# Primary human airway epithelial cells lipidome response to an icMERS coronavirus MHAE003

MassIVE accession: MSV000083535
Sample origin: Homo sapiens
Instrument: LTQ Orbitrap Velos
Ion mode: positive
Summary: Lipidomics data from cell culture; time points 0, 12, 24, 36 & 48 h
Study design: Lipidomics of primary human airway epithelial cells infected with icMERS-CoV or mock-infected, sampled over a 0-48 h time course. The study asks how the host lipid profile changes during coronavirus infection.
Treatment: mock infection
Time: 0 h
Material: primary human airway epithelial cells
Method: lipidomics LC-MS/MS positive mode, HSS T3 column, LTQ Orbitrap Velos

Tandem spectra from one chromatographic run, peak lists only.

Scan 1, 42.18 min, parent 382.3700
mz,intensity
270.2874,5
271.3228,10
323.3416,14
354.3881,100
355.0022,5
364.3863,16

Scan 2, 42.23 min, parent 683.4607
mz,intensity
100.1116,5
100.8984,3
109.1008,5
115.1223,4
137.1325,3
146.9816,15
155.0094,16
211.0356,7
300.3263,6
314.3408,64
366.1022,4
370.4029,92
500.4431,100
624.4333,52

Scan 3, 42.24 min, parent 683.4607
mz,intensity
314.3268,21
370.3684,63
477.4800,4
563.7195,6
584.6173,4
585.6440,4
623.6336,13
624.5069,100
625.5065,10
627.4205,5
647.4968,4
664.6393,7
665.6199,23
666.6203,7

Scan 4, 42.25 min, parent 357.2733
mz,intensity
100.1120,2
184.2054,1
212.2373,1
296.3301,2
300.3244,1
326.3409,2
327.3434,1
338.3787,1
357.2732,100

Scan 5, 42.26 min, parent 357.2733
mz,intensity
189.2208,8
203.1562,12
231.2486,14
245.1741,15
247.2436,13
267.3136,10
273.3159,13
283.2607,8
300.3285,21
301.2736,40
314.9917,8
327.3990,19
339.3522,100
340.4012,20

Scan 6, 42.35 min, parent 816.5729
mz,intensity
184.1149,14
435.2873,19
436.2282,11
461.2515,67
462.2593,68
463.3299,9
480.4099,11
487.2919,15
488.3401,16
631.6028,49
780.6250,15
782.7222,48
798.6826,100
799.7231,13

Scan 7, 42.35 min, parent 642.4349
mz,intensity
103.0384,7
112.8566,6
133.1586,6
206.1534,13
207.9783,6
255.2313,19
268.3000,6
296.3307,10
314.3417,41
315.3440,35
328.3571,100
329.3603,61
355.3860,7
378.1663,7

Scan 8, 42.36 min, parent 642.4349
mz,intensity
315.3379,4
329.4033,15
371.3463,3
413.4817,15
501.4808,42
518.6195,5
519.4670,100
520.2883,4
584.5390,4
606.8922,3
607.6102,4
624.0928,6
624.8605,25
625.5441,72

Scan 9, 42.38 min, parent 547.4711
mz,intensity
219.2122,7
237.1783,10
308.1971,50
309.1978,50
311.2565,19
313.3104,30
435.4245,9
487.5104,8
489.4642,18
491.3879,17
511.4155,6
528.5344,12
529.5305,100
530.4984,16

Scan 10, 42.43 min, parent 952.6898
mz,intensity
227.1469,68
255.1890,100
387.3260,3
515.4155,3
935.7302,15

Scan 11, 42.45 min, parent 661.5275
mz,intensity
184.0486,100
184.7833,4
476.4493,7
477.4539,10
547.5085,8
548.4968,19
549.4917,6
632.6461,4
643.6351,14

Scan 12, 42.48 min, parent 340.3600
mz,intensity
97.1360,6
178.1793,5
248.2669,6
254.2294,6
265.2996,7
280.3080,64
282.2749,5
284.3011,100
285.1101,8
298.3058,6
304.3575,25
305.3041,15
322.3492,72
323.3198,45

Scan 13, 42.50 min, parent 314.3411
mz,intensity
296.3246,100

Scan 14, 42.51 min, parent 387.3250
mz,intensity
135.1183,4
149.0646,7
173.1449,10
177.1228,4
187.1435,4
191.2021,6
201.1592,100
217.2030,19
219.2249,12
243.1945,25
261.2166,5
331.2140,25
369.4272,27
370.3947,35

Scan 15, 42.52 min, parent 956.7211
mz,intensity
227.1582,66
255.1698,100
256.0616,4
299.1957,4
359.3550,4
387.3416,5
939.8428,9

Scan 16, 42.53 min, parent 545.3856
mz,intensity
306.1823,9
311.2984,7
460.5426,6
469.4746,6
471.4695,12
485.5861,8
487.5183,20
488.5070,19
489.3920,64
499.4062,8
509.5301,7
514.4092,6
526.5557,25
527.5359,100

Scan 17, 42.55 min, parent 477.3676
mz,intensity
151.1501,3
335.3834,4
364.4361,4
421.4836,23
431.4857,5
441.4663,8
445.5043,4
458.5092,14
459.5331,100
460.4781,12

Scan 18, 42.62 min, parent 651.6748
mz,intensity
124.9987,3
184.0727,37
185.0764,7
326.3406,100
345.1243,4
389.1491,4
401.1833,5
445.2089,4
483.1927,8
539.2533,32
595.3149,12

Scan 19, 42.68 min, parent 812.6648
mz,intensity
326.3928,43
431.3094,16
487.3916,100

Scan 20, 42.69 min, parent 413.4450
mz,intensity
189.1230,6
245.2399,21
287.2639,12
298.3696,6
299.3672,9
301.1507,15
329.3949,6
339.3521,6
356.4178,5
357.3842,26
366.4277,100
367.4446,13
369.3291,5
395.4312,87

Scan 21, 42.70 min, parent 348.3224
mz,intensity
147.0496,14
208.1130,12
222.2293,11
231.2093,11
243.0896,11
263.0222,30
291.1907,13
292.2252,14
306.3314,18
312.3743,10
313.2097,12
322.2916,10
330.3386,100
331.2690,33

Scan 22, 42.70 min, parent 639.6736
mz,intensity
314.3626,84
369.2081,14
507.5518,12
515.5073,38
522.9287,10
561.7302,10
565.5834,18
579.5380,42
581.5452,36
583.3989,100
584.2684,17
597.3852,10
621.5461,90
622.4611,39

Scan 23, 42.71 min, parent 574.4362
mz,intensity
292.2284,31
420.4618,9
462.5481,31
487.4788,28
488.4148,39
490.4746,10
517.5810,18
518.7200,9
519.4987,9
531.6477,8
539.5870,12
556.5864,24
557.5900,100
558.6187,13

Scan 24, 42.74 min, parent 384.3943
mz,intensity
154.1835,7
155.1286,8
203.0686,4
255.3210,5
272.3230,6
283.3496,12
298.7114,16
314.3179,5
328.3624,9
337.2387,9
342.4151,24
366.4034,100
367.3507,95
367.9865,7

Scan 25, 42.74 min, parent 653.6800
mz,intensity
112.9646,4
123.9541,4
133.0866,5
136.0159,4
181.1711,4
255.2310,100
256.2339,10
326.3431,10
327.3448,30
328.3465,18
367.9512,5
375.1928,7
395.2697,5
621.5078,70

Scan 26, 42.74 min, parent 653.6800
mz,intensity
255.2113,5
326.3637,49
327.3616,100
328.3645,55
597.3964,4
621.6484,11
635.5251,4

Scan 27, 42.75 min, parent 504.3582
mz,intensity
199.1716,13
227.1724,19
282.1880,4
391.3414,9
392.3263,15
441.3707,4
444.5079,14
446.4291,10
447.4181,31
448.3447,100
468.5415,6
485.6830,15
486.6566,57
487.4579,98

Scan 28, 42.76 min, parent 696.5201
mz,intensity
184.0856,6
210.1976,100
333.3559,3
364.2952,13
382.4724,5
636.5512,15
637.5709,7
658.7611,4
659.7966,6
677.9357,4
678.6808,9
679.6290,5

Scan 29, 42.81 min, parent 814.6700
mz,intensity
326.3692,30
328.3900,21
376.2798,4
431.3463,9
432.3195,18
433.3904,8
461.2771,7
487.3777,39
488.4350,100
489.4051,77
629.7322,18
755.6991,6
780.7970,3
796.7006,17

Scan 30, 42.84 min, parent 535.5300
mz,intensity
281.0533,15
423.2858,10
475.4416,10
477.4872,3
479.3195,100
480.2083,3
489.5273,4
499.5986,6
503.1965,22
517.5457,37
519.1346,68
520.5234,6
